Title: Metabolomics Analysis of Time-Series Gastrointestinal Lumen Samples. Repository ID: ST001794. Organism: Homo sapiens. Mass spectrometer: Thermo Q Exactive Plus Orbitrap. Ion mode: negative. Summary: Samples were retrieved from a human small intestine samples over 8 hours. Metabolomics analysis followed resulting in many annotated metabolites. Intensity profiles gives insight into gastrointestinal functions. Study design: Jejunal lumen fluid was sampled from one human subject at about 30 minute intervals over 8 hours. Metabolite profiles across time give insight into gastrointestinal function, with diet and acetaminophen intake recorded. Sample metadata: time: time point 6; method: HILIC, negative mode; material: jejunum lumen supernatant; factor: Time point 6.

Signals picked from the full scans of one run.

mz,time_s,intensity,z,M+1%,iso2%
274.986,58,7.6e4,-,-,-
289.001,58,1.5e5,1,14,-
246.991,58,1.0e5,-,-,-
245.011,59,3.7e5,1,9,5
101.932,59,2.6e5,-,-,-
362.968,59,1.1e5,-,-,-
318.978,59,1.0e5,-,-,-
89.023,59,4.9e5,-,-,-
421.058,59,1.4e5,1,21,-
140.984,59,1.1e5,-,-,-
316.985,59,8.9e4,-,-,-
64.756,59,7.2e4,-,-,-
216.980,60,5.9e5,1,8,5
109.028,60,7.1e4,-,-,-
65.013,60,4.0e5,1,4,-
116.927,60,4.0e5,-,-,-
163.024,60,2.3e5,-,-,-
243.991,61,2.7e5,1,7,-
96.958,61,1.2e5,-,-,-
85.003,61,7.8e4,-,-,-
215.000,62,3.5e5,1,9,-
84.007,62,2.1e5,-,-,-
287.022,62,1.2e5,1,16,-
206.995,62,8.0e4,-,-,-
270.991,62,2.4e5,-,-,-
116.024,62,2.2e5,1,7,-
92.926,62,2.0e5,-,-,-
130.039,62,2.0e5,-,-,-
118.039,62,8.0e4,-,-,-
91.028,62,4.6e5,1,6,-
340.084,62,1.8e5,-,-,-
107.023,62,1.5e5,-,-,-
383.188,62,1.3e5,-,-,-
164.045,62,1.2e5,-,-,-
213.878,62,8.9e4,-,-,-
397.330,62,8.7e4,-,-,-
353.032,62,7.4e4,-,-,-
116.927,63,5.1e5,-,-,-
378.100,63,3.0e5,1,18,-
160.934,63,2.1e5,-,-,-
226.995,63,2.0e5,1,6,36
165.018,63,1.9e5,1,11,-
215.031,63,1.8e5,1,7,28
239.058,63,1.6e5,-,-,-
242.175,63,1.5e5,-,-,-
239.128,63,1.3e5,-,-,-
369.172,63,1.3e5,1,20,-
223.027,63,7.1e4,-,-,-
283.263,63,7.1e4,-,-,-
245.011,63,6.1e5,1,10,-
121.039,63,1.9e5,-,-,-
355.157,63,1.6e5,1,30,-
421.225,63,1.5e5,1,23,-
351.017,63,8.3e4,-,-,-
356.116,63,1.8e5,1,17,-
377.068,63,1.7e5,1,23,-
339.198,63,9.9e4,1,25,-
223.133,63,7.4e4,-,-,-
367.211,64,6.0e5,1,19,-
357.182,64,4.5e5,1,18,32
101.932,64,2.7e5,-,-,-
234.990,64,2.7e5,-,-,-
321.209,64,1.4e5,1,17,-
66.008,64,1.4e5,-,-,-
224.970,65,3.7e5,1,6,-
89.023,65,4.4e5,-,-,-
263.022,65,2.6e5,1,9,-
243.032,65,1.7e5,-,-,-
307.194,65,1.3e5,1,17,-
135.969,65,3.7e5,-,-,-
309.206,65,1.4e5,1,16,-
295.190,65,8.1e4,-,-,-
423.074,66,2.1e5,1,20,-
337.204,66,1.7e5,-,-,-
96.958,66,1.2e5,-,-,-
211.096,66,3.4e5,1,12,-
239.091,66,1.7e5,-,-,-
195.809,66,9.8e4,-,-,-
85.003,66,7.8e4,-,-,-
305.211,66,7.5e4,1,20,-
116.927,67,3.8e5,-,-,-
279.162,67,1.2e5,-,-,-
153.018,67,2.1e5,1,7,-
197.059,67,1.5e5,-,-,-
197.806,67,1.2e5,-,-,-
116.919,67,1.2e5,-,-,-
136.050,67,7.5e4,-,-,-
395.006,67,7.2e4,-,-,-
222.936,67,6.1e5,-,-,-
309.173,67,5.6e5,1,14,-
261.006,67,3.8e5,1,10,-
138.018,67,2.1e5,1,6,-
109.039,67,1.8e5,-,-,-
289.001,67,1.6e5,-,-,-
180.989,67,1.3e5,-,-,-
80.973,67,1.1e5,-,-,-
339.216,67,7.7e4,1,18,-
155.872,68,2.6e5,-,-,-
283.190,68,1.1e5,-,-,-
95.023,68,1.1e5,-,-,-
